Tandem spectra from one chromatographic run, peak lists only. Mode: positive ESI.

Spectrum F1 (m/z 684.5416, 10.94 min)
(197.0714,8);(205.1131,7);(221.0450,21);(239.0551,100);(239.0848,11);(240.0611,15);(257.0651,7);(295.1236,12);(426.2534,6);(608.3953,8)

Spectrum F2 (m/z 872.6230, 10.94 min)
(271.2072,5);(323.1108,6);(325.1186,7);(362.1606,6);(370.2252,7);(380.1638,8);(537.2146,10);(870.6138,17);(870.6578,8);(872.6234,100)

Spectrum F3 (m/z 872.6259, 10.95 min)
(295.1136,6);(323.1107,9);(325.1248,11);(362.1647,6);(435.3809,9);(537.2102,8);(592.2557,6);(812.5906,6);(870.6132,33);(872.6179,100)

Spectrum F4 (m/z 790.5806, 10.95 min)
(214.1829,15);(237.0784,16);(281.1037,16);(348.1866,18);(506.3145,17);(575.4930,15);(786.6002,36);(787.5945,48);(788.5729,23);(790.5800,100)

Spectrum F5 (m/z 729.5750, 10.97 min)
(201.1627,16);(238.0847,11);(332.2801,13);(393.1154,12);(447.3307,15);(473.3351,100);(474.3423,30);(602.3452,11);(681.4891,12);(727.5679,11)

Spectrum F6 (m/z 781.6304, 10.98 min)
(184.0739,92);(244.1325,59);(245.1445,22);(246.1496,88);(262.1424,31);(279.0837,21);(290.1379,100);(334.1234,43);(336.1470,84);(337.1470,37)

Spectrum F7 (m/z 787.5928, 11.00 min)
(241.0731,7);(279.0889,10);(281.1058,9);(282.1021,7);(351.2254,7);(394.1956,7);(674.4586,13);(784.5654,18);(785.5677,8);(787.5869,100)

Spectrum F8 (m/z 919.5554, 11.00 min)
(299.0627,16);(355.0677,100);(359.0270,24);(371.1005,17);(415.0313,10);(429.0844,17);(620.2535,13);(626.2682,10);(901.5451,16);(919.5565,20)

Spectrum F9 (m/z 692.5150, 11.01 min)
(241.0701,5);(467.2540,6);(577.3674,9);(578.3716,10);(579.3839,44);(580.3885,15);(581.3953,7);(689.4942,27);(690.4929,30);(692.5114,100)

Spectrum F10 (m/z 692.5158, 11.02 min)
(465.2403,5);(467.2698,5);(577.3670,14);(578.3911,10);(579.3831,27);(579.4435,4);(580.3884,6);(689.4949,48);(690.5004,15);(692.5128,100)

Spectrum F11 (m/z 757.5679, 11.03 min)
(203.1466,5);(251.0367,6);(355.0721,5);(379.2858,5);(432.2614,5);(473.3292,7);(515.3851,9);(645.4385,9);(753.5221,5);(757.5677,100)

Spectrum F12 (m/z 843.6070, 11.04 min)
(187.1053,15);(235.1810,13);(323.1565,16);(395.2165,16);(418.2937,17);(761.6199,15);(762.6110,14);(763.6152,16);(783.5762,46);(843.6114,100)

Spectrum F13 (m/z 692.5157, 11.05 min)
(401.2773,4);(467.2626,5);(577.3701,24);(579.3926,30);(580.3821,13);(635.4421,4);(689.4948,94);(690.5018,58);(692.5125,100)

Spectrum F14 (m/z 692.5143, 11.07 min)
(179.1413,5);(465.2446,10);(577.3724,29);(578.3686,15);(579.3826,21);(580.3901,12);(636.4342,8);(689.4956,100);(690.4982,65);(692.5133,76)

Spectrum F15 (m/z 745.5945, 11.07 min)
(243.2094,7);(409.2267,7);(559.4655,6);(564.5671,7);(685.5866,7);(701.6108,18);(743.5151,7);(743.6218,9);(743.7289,7);(745.5925,100)

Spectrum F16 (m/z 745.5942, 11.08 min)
(178.1286,5);(339.3129,5);(347.2898,6);(396.3766,5);(481.2303,8);(564.5717,10);(684.5800,5);(701.5952,15);(743.5483,5);(745.5962,100)

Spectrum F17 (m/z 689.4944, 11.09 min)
(210.0752,10);(241.0626,13);(249.1494,9);(283.0148,11);(287.1836,13);(367.2259,9);(431.2804,8);(577.4078,11);(578.3832,28);(689.4978,100)

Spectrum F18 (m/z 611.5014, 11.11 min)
(276.2101,14);(311.2515,15);(333.2038,100);(334.2055,22);(353.2599,13);(357.0644,12);(555.4767,14);(559.2329,11);(609.3365,18);(609.3801,16)

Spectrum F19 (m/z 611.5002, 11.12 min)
(218.0750,11);(252.1589,11);(275.2013,13);(309.2743,14);(317.0471,13);(326.3091,11);(331.1880,13);(333.2012,100);(334.2019,16);(609.3375,26)

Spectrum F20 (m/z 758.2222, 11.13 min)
(239.0972,25);(281.0530,30);(299.0626,100);(301.0494,26);(326.9748,20);(341.0153,27);(355.0680,41);(359.0238,62);(361.0226,21);(415.0317,34)

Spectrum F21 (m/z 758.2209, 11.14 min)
(225.0412,30);(239.0979,69);(281.0496,50);(299.0643,100);(300.0597,29);(341.0144,31);(355.0717,40);(359.0259,40);(415.0343,84);(429.0874,43)

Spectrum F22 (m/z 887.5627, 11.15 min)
(533.2590,25);(592.2688,32);(593.2755,96);(594.2806,22);(827.5264,7);(869.5554,16);(870.5648,10);(884.5326,13);(885.5522,11);(887.5537,100)

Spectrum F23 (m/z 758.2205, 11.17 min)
(225.0449,30);(239.0946,34);(281.0511,35);(299.0621,100);(300.0629,30);(341.0181,27);(355.0692,40);(359.0279,58);(415.0355,46);(416.0375,23)

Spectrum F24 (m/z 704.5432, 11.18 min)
(190.1204,28);(281.1395,24);(286.1424,91);(304.1536,62);(322.1663,100);(350.1581,54);(434.2845,86);(435.2927,56);(462.2789,32);(463.2891,24)

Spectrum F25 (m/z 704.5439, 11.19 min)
(276.1543,34);(286.1414,46);(304.1506,50);(322.1647,100);(350.1583,46);(434.2877,85);(435.2910,35);(462.2871,53);(546.4082,21);(592.4235,18)

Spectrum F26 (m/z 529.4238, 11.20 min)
(177.1552,10);(213.0402,8);(261.0240,7);(300.1961,8);(462.9863,9);(466.4733,9);(497.3958,100);(498.4007,20);(522.3335,8);(529.4188,60)

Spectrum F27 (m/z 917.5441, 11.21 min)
(561.2047,11);(593.2801,13);(620.2479,14);(621.2295,100);(622.2438,36);(639.2579,37);(640.2407,13);(898.5312,10);(899.5237,9);(903.5586,14)

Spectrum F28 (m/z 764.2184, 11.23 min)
(239.0960,62);(283.0469,48);(299.0594,93);(300.0622,86);(301.0602,72);(357.0636,53);(359.0264,56);(360.0320,74);(361.0279,100);(416.0334,47)

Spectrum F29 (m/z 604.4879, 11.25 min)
(212.0777,12);(243.0660,9);(313.1237,22);(323.2090,8);(362.2660,12);(393.1236,14);(571.4075,8);(602.3879,12);(602.4833,19);(604.4867,100)

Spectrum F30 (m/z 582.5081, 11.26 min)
(275.2628,6);(313.1996,7);(322.2726,5);(340.2924,15);(347.1183,6);(411.3633,100);(412.3696,18);(413.3737,6);(441.2878,6);(529.5427,6)

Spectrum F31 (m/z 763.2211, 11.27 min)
(281.0516,35);(299.0629,100);(300.0677,61);(301.0621,37);(302.0565,35);(355.0659,46);(356.0705,36);(360.0304,40);(361.0242,43);(416.0397,43)

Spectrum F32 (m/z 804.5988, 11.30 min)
(247.1527,100);(267.0854,74);(404.1642,80);(407.2900,79);(481.3642,81);(726.4673,81);(744.4609,75);(761.4053,73);(770.6545,73);(802.5590,85)

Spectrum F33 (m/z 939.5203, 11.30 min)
(301.0565,17);(551.2361,16);(629.4651,16);(661.2209,100);(662.2251,56);(663.2181,15);(852.5588,16);(919.5370,16);(935.5955,17);(939.5295,54)

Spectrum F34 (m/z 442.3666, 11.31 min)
(176.0707,11);(185.1539,5);(235.1024,5);(256.9924,3);(266.0604,3);(353.0489,4);(361.0822,3);(399.2198,2);(403.2610,3);(442.3669,100)

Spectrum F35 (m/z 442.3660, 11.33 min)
(176.0686,15);(178.0266,2);(229.1377,6);(232.0493,4);(269.8294,5);(308.2061,2);(374.0870,7);(440.4638,5);(442.3672,100)

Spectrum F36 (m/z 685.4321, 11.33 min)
(244.1046,5);(265.1690,5);(330.0047,5);(496.2565,5);(552.3406,7);(553.3322,11);(563.5041,4);(609.3873,6);(653.4507,5);(685.4401,100)

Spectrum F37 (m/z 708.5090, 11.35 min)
(309.1403,13);(495.2621,22);(497.2621,19);(551.3264,100);(552.3295,45);(607.3907,67);(608.3715,14);(609.3884,18);(663.4518,54);(665.4529,13)

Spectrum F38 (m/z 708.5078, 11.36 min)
(278.2192,14);(428.3670,12);(495.2652,55);(551.3283,100);(552.3311,45);(607.3909,55);(608.3947,33);(663.4584,19);(665.4625,12);(705.5839,17)

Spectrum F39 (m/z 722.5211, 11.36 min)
(439.2030,11);(495.2600,64);(496.2988,10);(551.3290,100);(552.3240,45);(553.3394,24);(607.3887,75);(608.3865,24);(663.4601,17);(685.4324,86)

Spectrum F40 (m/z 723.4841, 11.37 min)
(495.2623,33);(551.3350,65);(552.3283,17);(607.3906,44);(608.3920,12);(609.3857,12);(663.4635,18);(664.4556,18);(685.4332,100);(686.4363,33)

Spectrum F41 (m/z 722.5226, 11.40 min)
(495.2646,34);(496.2630,23);(551.3262,75);(552.3287,69);(553.3315,11);(607.3893,100);(608.3902,29);(663.4623,19);(685.4269,85);(719.5432,14)

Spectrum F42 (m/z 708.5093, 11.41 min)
(495.2694,62);(496.2675,10);(551.3283,100);(552.3340,35);(607.3852,84);(608.3950,34);(609.3951,8);(663.4545,26);(664.4579,15);(665.4621,10)

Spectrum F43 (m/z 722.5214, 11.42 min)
(463.3149,10);(495.2642,65);(496.2638,22);(551.3302,100);(552.3273,59);(607.3904,70);(608.3981,27);(663.4509,23);(685.4399,69);(686.4583,11)

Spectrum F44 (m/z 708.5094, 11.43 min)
(439.2031,11);(495.2670,81);(496.2657,17);(551.3259,100);(552.3292,31);(607.3889,58);(608.3964,18);(609.4076,8);(663.4579,15);(664.4597,8)

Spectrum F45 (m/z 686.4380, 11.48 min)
(405.2201,3);(421.3391,3);(440.1983,3);(497.2643,3);(498.2947,3);(554.3358,7);(631.4836,4);(683.2797,3);(684.5511,4);(686.4387,100)

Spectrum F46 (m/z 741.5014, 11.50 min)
(213.1237,4);(229.1944,5);(246.2222,4);(263.1292,3);(267.1591,5);(427.2123,5);(665.4135,3);(726.6729,3);(738.5746,5);(741.5046,100)

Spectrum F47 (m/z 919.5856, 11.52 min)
(312.1118,13);(357.2355,17);(569.2222,40);(579.2570,12);(640.2776,25);(641.2987,29);(643.2860,16);(645.2206,17);(679.2949,13);(919.5906,100)

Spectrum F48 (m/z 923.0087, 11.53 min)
(355.0655,14);(371.1047,15);(468.3083,14);(641.3407,14);(645.2263,52);(647.2343,26);(919.5995,73);(920.5979,81);(920.6441,42);(923.0112,100)

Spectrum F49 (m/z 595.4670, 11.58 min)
(180.1050,11);(245.1389,15);(285.1787,11);(310.3081,35);(311.3142,21);(317.1694,100);(318.1807,15);(433.2081,11);(578.4887,14);(593.2725,23)

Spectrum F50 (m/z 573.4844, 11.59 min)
(193.1152,13);(313.0574,8);(514.2917,8);(539.4357,12);(556.5287,7);(570.9726,9);(573.4854,100)

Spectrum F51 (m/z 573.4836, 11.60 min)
(188.1292,8);(194.1226,8);(250.1443,6);(283.2675,8);(370.2452,6);(397.1717,11);(511.4626,6);(570.6036,12);(571.4851,7);(573.4820,100)

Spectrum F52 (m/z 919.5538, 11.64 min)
(533.2531,57);(550.2537,34);(564.2709,53);(578.2897,88);(623.2715,37);(641.3296,58);(901.5410,88);(917.5524,66);(917.6417,37);(919.5496,100)

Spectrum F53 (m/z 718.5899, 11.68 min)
(237.0774,8);(290.2440,14);(292.2011,8);(301.1568,8);(516.3605,11);(562.4556,8);(700.5557,8);(703.9493,8);(715.6178,11);(718.5927,100)

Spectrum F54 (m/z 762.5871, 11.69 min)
(380.7432,14);(560.2224,11);(606.4660,10);(650.4510,27);(651.4626,26);(654.8911,11);(674.9849,10);(694.5866,11);(759.5880,14);(762.5897,100)

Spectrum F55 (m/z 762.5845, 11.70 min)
(320.1500,11);(379.3221,10);(494.3459,25);(606.4728,16);(607.4883,12);(650.4655,25);(651.4714,14);(758.5775,13);(759.5858,15);(762.5828,100)

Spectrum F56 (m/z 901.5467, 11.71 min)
(239.0976,19);(359.0338,20);(625.2541,35);(869.5558,25);(883.5429,94);(884.5370,31);(885.5464,50);(886.5499,25);(886.5869,22);(901.5494,100)

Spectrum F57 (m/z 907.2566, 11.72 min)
(281.0541,42);(299.0577,100);(355.0767,57);(356.0741,45);(359.0339,38);(360.0325,35);(429.0904,79);(430.0851,48);(903.5579,38);(905.5579,37)

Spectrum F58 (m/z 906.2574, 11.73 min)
(225.0442,37);(239.0937,33);(299.0633,71);(355.0683,96);(356.0706,41);(359.0299,85);(429.0869,100);(430.0880,43);(431.0848,38);(903.5620,38)

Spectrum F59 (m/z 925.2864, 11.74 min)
(299.0656,25);(355.0721,55);(356.0660,35);(357.0648,20);(359.0267,29);(429.0826,26);(430.0843,27);(569.2073,24);(922.0064,100);(923.0040,46)

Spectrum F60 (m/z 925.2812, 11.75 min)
(299.0628,24);(355.0671,69);(356.0679,11);(359.0285,12);(361.0324,12);(569.2153,11);(592.2659,11);(645.2247,18);(922.0113,100);(923.0048,38)

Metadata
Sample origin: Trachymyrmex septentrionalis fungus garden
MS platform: maXis
Method: C18 reversed phase, ESI, maXis Q-TOF
Extract: dichloromethane/methanol
Material: fungus garden
Title: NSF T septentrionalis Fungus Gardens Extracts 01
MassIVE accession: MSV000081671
